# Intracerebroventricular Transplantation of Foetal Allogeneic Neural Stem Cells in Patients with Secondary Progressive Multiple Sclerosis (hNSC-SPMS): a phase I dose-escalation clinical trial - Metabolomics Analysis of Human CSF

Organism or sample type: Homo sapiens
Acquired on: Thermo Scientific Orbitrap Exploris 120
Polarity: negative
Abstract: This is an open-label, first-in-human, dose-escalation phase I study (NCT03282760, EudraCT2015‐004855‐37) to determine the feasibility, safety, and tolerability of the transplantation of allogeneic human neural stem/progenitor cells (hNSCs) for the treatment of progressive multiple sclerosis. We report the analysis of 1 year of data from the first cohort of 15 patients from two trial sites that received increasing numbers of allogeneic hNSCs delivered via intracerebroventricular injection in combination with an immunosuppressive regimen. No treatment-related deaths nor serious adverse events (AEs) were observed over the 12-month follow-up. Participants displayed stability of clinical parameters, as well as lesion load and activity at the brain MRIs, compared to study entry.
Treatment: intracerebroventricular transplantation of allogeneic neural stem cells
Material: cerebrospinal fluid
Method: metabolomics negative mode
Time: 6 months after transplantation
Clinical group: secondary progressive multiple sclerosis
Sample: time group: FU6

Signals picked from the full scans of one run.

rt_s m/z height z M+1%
117 221.1214 1.4e7 1 10
117 291.2000 2.4e6 1 15
118 207.1058 1.4e6 1 11
118 311.1687 1.9e7 1 18
118 309.1742 3.4e6 - -
119 353.2002 2.3e6 1 17
119 325.1843 1.7e7 1 20
119 335.1899 1.4e6 - -
120 293.1793 4.6e6 1 14
120 215.1653 2.5e6 1 13
120 149.0608 1.3e6 1 10
120 177.0773 5.3e6 1 7
120 317.0370 2.3e6 - -
120 363.0425 1.3e6 - -
121 323.0344 2.5e6 1 11
121 339.1998 9.0e6 1 20
121 293.1758 2.6e6 1 19
121 343.2125 1.7e6 1 20
122 223.0283 3.2e7 1 5
122 224.0279 5.0e6 1 6
122 315.0758 3.4e6 1 6
122 301.0601 3.3e6 1 4
122 299.0265 3.1e6 1 3
122 373.0452 3.9e6 - -
123 375.0245 2.5e6 1 24
123 223.0283 3.7e7 1 5
123 224.0279 5.3e6 1 6
123 255.0546 1.5e6 1 6
124 297.0471 8.1e7 - -
124 298.0464 1.4e7 1 12
124 315.0578 1.2e7 - -
124 299.0441 1.1e7 1 4
124 351.0343 2.8e6 - -
124 316.0567 2.2e6 1 9
124 143.1078 2.5e6 1 12
124 365.0881 7.4e6 1 13
124 351.0725 2.6e6 - -
124 317.0546 1.6e6 - -
124 237.1496 1.5e6 1 14
125 818.5917 2.3e6 - -
125 361.0632 2.0e6 1 18
125 844.6073 1.8e6 1 52
125 225.0076 1.7e7 - -
125 226.0072 2.3e6 - -
125 299.1864 1.8e6 1 24
125 227.0044 1.7e6 - -
126 389.3091 5.0e7 1 22
126 375.2935 2.0e7 1 20
126 365.2184 8.2e6 1 11
126 351.2028 7.3e6 1 14
126 331.0528 1.8e6 - -
127 240.0594 3.6e8 1 7
127 314.0774 1.9e7 1 15
127 243.0532 8.8e6 - -
127 91.0212 4.4e6 - -
127 275.0363 3.1e6 - -
127 227.0215 2.7e6 - -
127 74.9900 1.6e6 - -
127 239.0594 2.2e9 1 4
127 223.0282 8.4e8 1 6
127 313.0784 1.2e8 1 3
127 224.0280 1.2e8 1 7
127 91.0222 2.1e7 - -
127 479.1265 2.1e7 1 33
127 225.0076 1.9e7 1 4
127 165.0408 1.7e7 1 4
127 297.0471 1.5e7 1 5
127 241.0391 5.0e6 - -
127 298.0465 3.2e6 - -
127 166.0404 2.3e6 - -
127 307.0394 8.4e6 - -
127 226.0072 2.1e6 - -
127 315.0578 2.7e6 - -
127 286.0645 1.8e6 - -
127 371.0658 1.6e6 - -
128 299.0808 1.3e7 - -
128 285.0652 9.8e6 - -
128 149.0096 4.9e6 - -
128 395.2439 2.2e6 - -
128 375.0244 3.5e6 1 28
128 243.1965 3.1e6 1 14
128 373.0452 2.3e6 1 20
128 366.2219 1.8e6 - -
129 447.0640 1.6e6 - -
129 223.1339 3.4e6 - -
129 227.1653 2.2e6 1 14
129 301.0234 1.5e6 - -
129 300.0259 2.2e6 - -
129 299.0806 5.4e8 1 22
129 285.0651 9.4e7 1 5
129 286.0647 1.2e7 1 12
129 167.0201 5.3e6 1 3
129 365.1641 4.4e6 - -
129 302.0771 3.9e6 - -
130 595.1018 3.3e6 1 49
130 303.0745 1.5e6 - -
130 397.1903 4.7e6 - -
130 671.0998 1.9e6 - -
130 157.1234 1.7e7 1 10
131 473.2180 1.0e8 1 30
